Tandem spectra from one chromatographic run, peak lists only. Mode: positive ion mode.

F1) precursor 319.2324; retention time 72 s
Small (below 10%): 317.2461 242.0896 241.9939 240.9451 240.8586 232.9915 200.9741 198.9864 185.0088 182.9927 181.1772 163.9700 163.0099 147.9506
Large (above 10% of base peak): 242.9778 240.9841 180.9823 162.9708

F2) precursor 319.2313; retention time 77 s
Small (below 10%): 282.0337 242.9017 222.9668 203.9989 198.9909 182.9901 179.9817 178.9631 164.9642 163.0285 161.9604 150.9703 147.9506 106.0495
Large (above 10% of base peak): 242.9830 240.9865 180.9845 162.9711

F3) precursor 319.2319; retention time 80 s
Small (below 10%): 259.0370 242.9805 235.1626 234.9551 210.9739 208.9464 204.9978 196.8923 187.1570 180.9548 137.0003 133.0961 116.9691
Large (above 10% of base peak): 258.9946 240.9855 182.9748 180.9843 162.9715

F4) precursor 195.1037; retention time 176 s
Large (above 10% of base peak): 172.0917 172.0291 161.0449 159.0808 157.0489 156.9640 153.0859 153.0366 143.0342 136.0355 135.1177 134.9766 131.0864 123.9790 118.0178 113.0885 91.0611 47.9645

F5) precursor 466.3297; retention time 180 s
Small (below 10%): 403.2467 347.6609 288.0955 241.1926 195.0370 183.1186 170.1104
Large (above 10% of base peak): 449.3117 448.3030 431.2972 430.2942 413.2897 412.2844 338.2503 337.2531 320.2428 319.2410 209.1344

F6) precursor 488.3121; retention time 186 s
Large (above 10% of base peak): 470.2900 467.8476 430.2940 414.2704 413.2662 395.8665 394.1892 372.7085 343.0741 342.1752 313.0909 304.1435 299.0383 273.9956 271.1106 259.1366 191.1400 137.1240

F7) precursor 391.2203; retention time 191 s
Large (above 10% of base peak): 389.1912 388.3195 375.2094 374.0471 359.1767 351.8671 343.1981 310.9653 285.1942 283.2614 275.1402 263.1217 261.1449 241.1370 216.1779 203.1131 159.1134 149.0203

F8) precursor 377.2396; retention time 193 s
Large (above 10% of base peak): 375.2581 375.2124 360.2213 345.2037 329.1722 321.1936 317.2062 299.1531 219.1318 219.0994 215.1256 205.0808 183.0818 163.0693 144.0834 135.0830 133.0618 97.0775

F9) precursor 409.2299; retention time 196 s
Large (above 10% of base peak): 407.2537 407.2014 391.2067 364.6910 364.1856 348.8906 305.1348 297.9142 277.1447 275.1200 259.1625 220.1024 216.1195 211.0235 203.0735 199.1458 193.0842 175.0784

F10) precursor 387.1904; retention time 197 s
Large (above 10% of base peak): 357.1692 343.1929 338.1669 316.0849 311.0309 293.1105 257.1255 228.1473 206.1398 200.1204 194.0904 187.1411 176.0728 168.0737 165.0887 159.0282 146.1070 131.0811

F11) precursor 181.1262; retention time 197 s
Large (above 10% of base peak): 163.1119 162.9719 159.0042 156.9616 153.1228 151.0022 140.9896 139.0737 137.1310 136.1222 135.1149 123.0411 122.1002 121.0599 119.0840 105.0679 103.0059 101.0038

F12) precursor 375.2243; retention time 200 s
Large (above 10% of base peak): 373.1970 358.2048 352.0909 345.1618 341.2332 329.2153 313.1684 291.1404 278.1562 267.0881 261.1576 256.1304 245.1497 221.0510 201.1633 194.0680 191.1455 161.0549

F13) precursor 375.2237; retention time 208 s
Large (above 10% of base peak): 373.1965 364.8542 357.1991 355.1922 354.9766 344.1942 343.1859 341.1683 327.1902 280.0314 261.1464 247.1221 245.1445 232.1055 171.0766 163.0354 159.0776 145.1078

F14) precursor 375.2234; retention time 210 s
Large (above 10% of base peak): 373.1961 360.2220 358.2050 357.2052 343.1874 342.2366 341.1715 339.1923 328.1878 327.1866 299.1658 293.1648 279.1551 276.1182 188.0651 164.0366 163.0326 159.1184

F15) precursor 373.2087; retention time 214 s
Large (above 10% of base peak): 371.1866 357.2032 355.1832 343.1907 342.1725 341.1712 335.6787 313.0992 310.2309 306.3762 260.1341 259.1239 257.1151 256.1528 197.0183 140.1424 136.9958 119.0818

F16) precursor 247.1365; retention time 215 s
Large (above 10% of base peak): 245.1497 245.0811 227.1800 208.0586 205.0967 198.1093 196.1782 192.0795 188.0924 171.1138 161.9858 149.0542 137.1333 131.0855 127.1032 110.9703 105.0639 51.9019

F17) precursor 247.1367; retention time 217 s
Large (above 10% of base peak): 233.1254 224.1096 218.0489 201.1577 192.0853 190.0877 189.1065 188.9150 186.0724 184.9799 182.0974 180.0592 170.0611 167.8594 159.0381 157.0987 131.0856 121.1037

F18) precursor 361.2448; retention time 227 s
Small (below 10%): 345.2383 343.2218 341.2094 305.0014 303.1889 299.2206 299.1856 296.1198 226.9430 197.0489 158.9601 123.0852 118.0739
Large (above 10% of base peak): 359.2192 344.2203 330.2044 329.2066 272.1714

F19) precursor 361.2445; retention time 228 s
Small (below 10%): 335.0731 331.2404 303.2240 301.0721 173.1321
Large (above 10% of base peak): 359.2169 359.1803 345.2400 343.2209 341.2083 330.2088 329.2075 328.2010 272.1712 271.1664 247.1291 218.1308 191.0683

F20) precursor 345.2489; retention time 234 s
Large (above 10% of base peak): 343.2244 335.8092 313.1774 310.1636 296.2084 294.0815 290.1864 280.0140 275.1362 257.1439 255.1275 225.1412 192.0902 189.1280 188.0784 170.9547 127.1165 107.0807

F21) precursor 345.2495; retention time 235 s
Large (above 10% of base peak): 343.2229 343.1866 342.7308 342.2041 325.2113 312.1543 304.1187 283.1718 275.2750 260.2363 259.1618 247.1279 233.1493 208.0726 199.0289 190.0461 171.1084 161.1405

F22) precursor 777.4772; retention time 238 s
Small (below 10%): 658.7123 540.2808 530.7145 499.1078 494.8350 451.2332 439.0472 438.1927 437.6553 437.4763 361.2397 345.1930 273.1525 207.0919 107.9703
Large (above 10% of base peak): 439.1963 437.1912 312.2599

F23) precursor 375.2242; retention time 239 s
Large (above 10% of base peak): 373.1982 373.1460 360.2332 343.1858 325.1712 315.2287 314.9107 312.2006 297.8966 283.1786 271.1138 234.1566 212.1262 209.1250 194.1179 156.1396 150.0595 93.0739

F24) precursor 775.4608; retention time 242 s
Small (below 10%): 689.7505 674.0855 602.0583 561.2295 485.2918 455.1656 437.7284 437.1187 359.2208 355.1824 350.1775 287.1501 218.0898 136.9189 135.0528
Large (above 10% of base peak): 439.1964 438.1958 437.1915

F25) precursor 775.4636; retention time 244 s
Small (below 10%): 699.2968 694.2689 663.4771 611.1416 476.8185 463.1365 457.8276 406.8112 398.0075 286.9039 261.1492 161.0118
Large (above 10% of base peak): 532.7250 453.1656 439.1892 438.1971 437.1910 361.2366

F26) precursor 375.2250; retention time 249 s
Large (above 10% of base peak): 373.1972 358.1989 343.2324 343.1896 341.2141 327.1851 325.1726 315.1898 314.2010 271.1685 264.8904 243.1405 241.0717 175.0756 173.0903 163.0781 128.0699 107.0459

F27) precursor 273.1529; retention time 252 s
Large (above 10% of base peak): 271.2082 271.1297 268.0782 254.0961 243.1006 239.1754 239.0646 234.0351 225.1601 219.9695 215.1424 211.1160 209.1311 183.1169 177.0673 171.0620 153.0367 123.1207

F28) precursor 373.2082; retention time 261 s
Large (above 10% of base peak): 371.2687 371.1798 363.8773 344.2029 341.1440 331.2214 331.1790 325.1685 319.1846 315.1508 298.2195 281.1346 263.0633 237.0834 223.0588 165.0935 158.9651 145.0645

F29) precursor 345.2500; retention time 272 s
Large (above 10% of base peak): 343.2216 329.1590 328.1935 328.1647 315.2246 307.1563 296.1090 271.2477 269.2257 258.1470 256.1395 255.1052 248.8874 225.0457 197.1296 194.0066 185.0147 159.1230

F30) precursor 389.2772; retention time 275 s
Large (above 10% of base peak): 378.1887 378.0068 371.1923 370.2878 356.2862 347.4195 346.2454 345.2150 343.2290 341.2112 329.2433 324.2183 304.1296 287.0255 282.0867 280.1278 257.1188 162.0947

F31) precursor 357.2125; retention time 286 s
Large (above 10% of base peak): 355.2808 355.1891 340.8657 328.2374 326.1777 325.1742 323.1595 312.8972 288.9242 271.1643 255.1438 242.1949 240.9220 220.9414 215.1109 214.0933 209.0588 201.9149

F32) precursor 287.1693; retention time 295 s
Large (above 10% of base peak): 285.2918 271.2375 266.9807 243.7709 213.1594 211.1504 201.1604 177.1251 174.0868 163.1509 160.0838 152.1537 149.1281 147.1111 143.0885 121.1002 119.0838 105.0733

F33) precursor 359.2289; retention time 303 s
Large (above 10% of base peak): 357.2583 357.2015 339.1901 331.2117 317.0122 313.2154 313.0873 312.1969 299.9062 281.9596 271.1302 259.1237 247.1669 227.1380 213.0866 205.0550 201.1181 143.0959

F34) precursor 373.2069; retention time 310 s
Large (above 10% of base peak): 371.1814 350.8784 349.0354 343.1734 342.2122 331.1613 329.2517 310.9149 306.0941 289.1675 276.9391 275.1633 263.1476 257.1190 159.9103 145.1058 129.0721 105.0680

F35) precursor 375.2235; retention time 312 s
Large (above 10% of base peak): 373.1972 372.1858 357.2183 355.2048 354.9460 354.1852 349.1873 331.2297 330.2049 319.2735 315.2144 313.2386 275.1150 263.1246 215.0728 190.1451 172.1145 145.0980

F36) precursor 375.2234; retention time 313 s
Large (above 10% of base peak): 373.1910 346.2668 340.0241 333.0466 313.1886 312.9072 296.0919 295.1235 289.1798 287.2037 272.1729 266.9283 260.9206 228.1075 199.1524 191.1342 181.0825 177.1250

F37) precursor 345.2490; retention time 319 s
Large (above 10% of base peak): 343.2232 342.2162 327.2230 325.1755 313.2125 312.2055 302.8810 299.1825 277.1871 259.1651 255.1623 247.1604 229.1517 220.1364 193.1234 191.1068 189.1281 175.0729

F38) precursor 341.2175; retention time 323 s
Large (above 10% of base peak): 339.2436 339.1873 338.9687 338.6536 324.2005 321.2329 302.1718 299.1933 292.1671 273.9463 268.8542 267.2574 265.9705 263.1636 263.1249 255.1694 240.1890 121.1059

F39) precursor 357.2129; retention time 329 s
Large (above 10% of base peak): 339.1920 326.1815 325.1783 317.2069 311.1882 307.2438 299.1607 285.1518 277.1621 272.0944 245.1567 220.9295 214.0990 193.9902 181.0083 147.0851 121.0598 100.0791

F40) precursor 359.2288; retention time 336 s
Large (above 10% of base peak): 357.2044 342.1749 340.2000 339.9805 328.2336 319.1881 286.1458 285.2176 270.1347 259.1717 247.8494 231.0723 203.1384 197.1326 193.1595 193.1207 185.1557 93.0720

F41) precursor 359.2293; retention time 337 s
Large (above 10% of base peak): 357.2027 326.1889 315.9501 302.8814 300.2925 294.0344 293.8876 288.9165 261.1462 254.1244 225.0551 187.0946 186.0452 179.1016 173.1376 143.0150 134.9696 111.1160

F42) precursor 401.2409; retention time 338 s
Large (above 10% of base peak): 399.2151 369.2389 369.2016 362.1898 357.2070 342.2074 341.2063 325.2057 323.2104 310.1838 309.1823 283.8375 241.1155 231.0964 175.1520 145.1028 121.1014 96.0740

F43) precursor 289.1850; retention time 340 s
Large (above 10% of base peak): 287.2350 287.1624 273.2222 271.2407 269.2234 229.1924 218.1956 213.1648 189.1611 187.1455 177.1622 175.1458 159.1165 147.1158 145.0996 135.1136 109.0994 107.0840

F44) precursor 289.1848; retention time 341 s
Large (above 10% of base peak): 287.2321 272.2441 271.2384 269.2248 243.2068 217.1939 187.1468 177.1631 173.1294 165.1281 161.1310 160.1178 159.1140 149.1304 147.1134 145.0994 131.0801 107.0840

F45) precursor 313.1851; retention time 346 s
Large (above 10% of base peak): 311.1959 308.6656 299.0898 294.8949 294.2390 293.2103 283.1093 276.9024 258.9283 237.1539 236.1435 226.9520 185.2316 184.2010 173.1323 172.0915 163.0489 101.9757

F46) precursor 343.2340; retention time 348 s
Large (above 10% of base peak): 341.2079 337.1706 325.2058 323.1081 312.2043 309.1800 309.1447 306.1494 269.0693 265.0038 257.1154 257.0069 247.1644 220.0636 211.1012 205.1233 165.0832 149.0906

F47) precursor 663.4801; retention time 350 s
Small (below 10%): 556.8061 546.3401 361.2322 359.2129 358.2096 357.2485 345.2309 344.0369 342.2117 327.2282 327.1879 325.2094 263.1247 246.0823 159.0882
Large (above 10% of base peak): 344.2245 343.2237 341.2065

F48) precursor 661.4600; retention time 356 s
Small (below 10%): 623.2965 558.9361 359.2195 358.2087 357.1999 345.2291 343.3102 311.1948 286.2337 285.1975 277.1942 247.1662 231.0998
Large (above 10% of base peak): 344.2293 343.2238 342.2133 341.2063 325.2112

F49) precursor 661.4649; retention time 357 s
Small (below 10%): 494.3092 360.2194 357.2027 347.1415 345.2059 342.2054 340.1938 327.2262 325.1779 239.0983 231.0993 199.1079 179.0458 133.0573
Large (above 10% of base peak): 359.2133 344.2250 343.2234 341.2061

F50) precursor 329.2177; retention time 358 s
Small (below 10%): 307.9353 297.0316 275.1235 271.1679 265.1271 257.1448 251.1225 216.9774 213.1239 201.0843 167.1098 163.1099 157.0837 140.1423
Large (above 10% of base peak): 327.2311 311.1987 298.1900 297.1816

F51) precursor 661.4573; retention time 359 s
Small (below 10%): 595.4109 543.8264 471.3239 342.1903 341.2517 330.2129 329.2090 328.2194 325.2116 325.1723 257.1459 256.8987 193.1541
Large (above 10% of base peak): 357.2036 344.2250 343.2226 341.2045 311.1951

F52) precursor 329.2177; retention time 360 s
Small (below 10%): 304.1363 295.1682 295.1284 294.0753 286.1930 271.2218 258.2720 254.1559 253.1539 245.1526 195.0339 98.9731 81.0325
Large (above 10% of base peak): 327.2272 312.1994 311.1945 298.1852 297.1815

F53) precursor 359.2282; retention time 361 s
Large (above 10% of base peak): 357.2486 357.2049 341.4135 330.1622 327.2141 327.1601 316.2273 307.1569 288.9132 283.2143 272.1570 248.1599 225.1148 220.9356 197.1300 182.9901 180.0752 147.0755

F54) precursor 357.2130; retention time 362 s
Large (above 10% of base peak): 355.2786 355.1863 353.1411 338.8915 328.1941 317.2143 315.1848 311.2017 288.9195 271.1630 263.9972 259.1558 243.2120 241.1955 241.1182 223.1659 161.0195 157.0986

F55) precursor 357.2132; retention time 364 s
Large (above 10% of base peak): 354.6913 340.2105 312.9113 311.0516 306.1809 305.2413 303.1100 279.0495 272.8766 272.1701 261.1473 249.1485 239.9607 235.1292 205.1548 201.1661 183.0790 144.0762

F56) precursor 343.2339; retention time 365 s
Small (below 10%): 341.2630 325.2083 311.2035 256.1803
Large (above 10% of base peak): 341.2065

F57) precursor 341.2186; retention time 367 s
Large (above 10% of base peak): 326.2676 326.2248 325.2119 324.7271 323.1840 311.2339 311.1972 310.1906 288.6832 288.1863 275.1695 269.1672 256.1798 256.1270 238.1663 229.0255 181.0726 106.0740

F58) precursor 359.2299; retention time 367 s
Large (above 10% of base peak): 357.2010 344.1917 342.2129 341.2088 327.1946 322.2106 313.2113 304.1849 297.1926 283.1602 281.1111 261.1421 229.1159 202.1354 187.0754 184.0820 119.0860 109.0991

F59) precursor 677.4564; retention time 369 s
Small (below 10%): 371.1666 363.2438 360.2229 358.1994 357.2054 344.1625 341.2675 341.0127 327.1935 299.1106 265.1141 243.1343 146.0563 138.0952
Large (above 10% of base peak): 359.2175 343.2178 342.2123 341.2078

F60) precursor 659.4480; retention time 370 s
Small (below 10%): 512.8167 468.1833 385.2542 364.1775 360.2231 358.2123 355.1949 339.1774 329.2033 327.1880 325.2162 307.1499 283.1707
Large (above 10% of base peak): 359.2168 357.2015 343.2246 342.2082 341.2064

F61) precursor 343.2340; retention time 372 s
Small (below 10%): 341.3480 325.1648 315.1577 300.1852 275.8764 263.1616 191.0820 176.7915 161.1277 158.9650 158.0579
Large (above 10% of base peak): 341.2075 327.2173 326.2185 325.2133 311.1840 307.6696 256.1796

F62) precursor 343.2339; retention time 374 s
Small (below 10%): 341.2692 326.2258 310.9285 305.1890 291.1165 287.1331 276.9553 263.1181 261.9024 256.1730 246.1477 241.1614 212.1203 203.0391 182.1106
Large (above 10% of base peak): 341.2068 325.2195 311.2000

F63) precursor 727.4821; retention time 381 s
Large (above 10% of base peak): 725.4175 681.6826 667.6108 667.4205 649.8596 621.4142 571.2275 459.2129 421.2201 419.1842 397.2615 391.2677 360.2229 346.2480 313.2793 311.2095 249.0919 105.0740

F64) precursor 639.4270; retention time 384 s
Large (above 10% of base peak): 637.3685 628.8000 441.2572 361.2318 359.2147 358.2106 341.2088 335.1286 317.2091 305.1757 303.1555 302.1445 301.1408 298.8632 220.9330 145.0983 136.0843 133.0665

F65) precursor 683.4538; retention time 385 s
Large (above 10% of base peak): 617.8573 594.7798 559.3079 555.7831 529.1347 508.7640 421.3511 403.2586 382.1978 376.2289 365.2192 365.1355 343.2512 325.2119 301.1411 277.1643 227.1681 226.9477

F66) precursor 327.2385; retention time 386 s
Large (above 10% of base peak): 325.2163 325.1729 301.3766 286.3112 283.8815 283.2413 278.1328 270.1645 267.9347 267.2672 258.1444 233.0708 224.1007 216.9570 199.1388 176.1124 129.0517 109.1048

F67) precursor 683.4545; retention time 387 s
Large (above 10% of base peak): 681.4313 599.7707 597.3311 492.7572 464.2515 406.1536 384.7976 369.2508 361.2574 360.2140 359.2102 309.1801 287.2415 271.1622 267.0395 250.1109 225.1507 215.1782

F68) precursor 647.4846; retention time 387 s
Small (below 10%): 645.3877 369.2317 345.2340 342.7168 313.1862 188.1525
Large (above 10% of base peak): 555.7832 344.2254 343.2235 341.2118 328.2318 327.2260 326.2232 325.2100 314.2156 311.1982 291.3648 227.1370

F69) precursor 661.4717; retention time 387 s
Small (below 10%): 345.2232 326.2126 256.1847 123.0831 122.0276
Large (above 10% of base peak): 419.2375 360.8959 359.2200 357.1990 344.2267 343.2239 342.2077 341.2072 325.2118 311.1951 288.9340 259.1143 227.1399

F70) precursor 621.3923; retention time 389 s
Small (below 10%): 618.4246 462.6830 391.2389 375.7580 344.2267 342.1623 341.2036 319.1470 318.1154 317.1258 311.1931 299.1850 239.1505 200.1145 174.0607
Large (above 10% of base peak): 343.2234 302.1437 301.1398

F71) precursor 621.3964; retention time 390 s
Small (below 10%): 618.4272 345.2373 344.2243 342.2069 342.1626 335.1313 312.2000 311.1976 303.1961 300.1299 199.1581 189.0858 178.1198 66.0842
Large (above 10% of base peak): 343.2218 341.2045 302.1431 301.1389

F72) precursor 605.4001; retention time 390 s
Small (below 10%): 369.2462 363.1958 355.9326 342.9334 287.1916 245.0683 187.1052 172.9566 161.1026
Large (above 10% of base peak): 603.3869 329.2405 329.2080 328.2309 327.2298 325.2096 323.1972 302.1453 301.1386

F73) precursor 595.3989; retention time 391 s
Large (above 10% of base peak): 577.5137 558.2858 509.2568 469.2298 404.6739 392.3216 369.4565 331.1859 325.1251 323.1829 319.1238 317.1429 316.2092 301.1355 267.2080 241.1889 226.9547 150.0958

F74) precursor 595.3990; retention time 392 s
Large (above 10% of base peak): 560.7486 529.7249 509.2589 506.7452 433.2986 420.7340 405.4074 349.2023 321.8678 315.1883 313.2657 313.2148 311.1111 295.1751 289.1780 272.1700 270.1445 171.0695

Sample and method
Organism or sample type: Cyanobacteria
Acquired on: maXis
Preparation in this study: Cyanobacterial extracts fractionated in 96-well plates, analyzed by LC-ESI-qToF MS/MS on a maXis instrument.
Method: LC-ESI-qToF MS/MS, maXis
Project: Cyanobacteria
